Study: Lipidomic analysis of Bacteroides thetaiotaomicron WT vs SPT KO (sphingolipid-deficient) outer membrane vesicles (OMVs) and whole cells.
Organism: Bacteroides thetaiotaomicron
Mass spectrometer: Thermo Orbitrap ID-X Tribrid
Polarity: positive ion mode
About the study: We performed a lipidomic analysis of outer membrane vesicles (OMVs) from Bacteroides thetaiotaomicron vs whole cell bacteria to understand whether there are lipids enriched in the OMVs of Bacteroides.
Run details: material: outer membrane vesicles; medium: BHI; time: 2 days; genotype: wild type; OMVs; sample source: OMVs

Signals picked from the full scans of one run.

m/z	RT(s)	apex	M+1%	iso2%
593.475	446	2.8e5	42	10
706.397	446	2.4e5	36	-
666.408	446	2.1e5	38	-
689.454	446	2.1e5	36	-
757.442	446	1.7e5	53	-
735.460	446	1.6e5	43	-
695.471	446	1.2e5	44	-
720.413	446	1.2e5	36	-
742.395	446	1.1e5	42	-
749.477	446	8.3e4	42	-
859.540	446	8.2e4	62	-
819.413	446	8.1e4	47	-
666.940	446	7.1e4	56	-
655.949	446	6.9e4	47	-
804.365	446	6.9e4	38	-
764.350	446	6.8e4	-	-
858.337	446	5.3e4	-	-
771.458	446	5.1e4	-	-
510.488	446	8.5e4	-	-
810.382	446	6.1e4	-	-
832.338	446	5.9e4	37	-
744.002	446	5.1e4	49	-
872.352	446	5.0e4	-	-
603.459	447	6.0e4	-	-
702.214	447	1.9e5	54	45
453.394	448	3.9e5	29	-
911.695	448	2.1e5	67	20
354.373	448	1.0e5	28	-
488.431	448	2.5e5	32	-
509.360	448	1.3e5	30	-
285.242	448	1.2e5	-	-
963.784	448	9.7e4	50	-
243.196	448	7.3e4	-	-
445.120	448	5.2e4	-	-
489.334	448	2.3e5	28	-
467.352	448	1.4e5	32	-
906.490	448	7.1e4	-	-
538.520	449	1.9e5	40	-
843.517	449	1.3e5	-	-
967.458	449	8.7e4	-	-
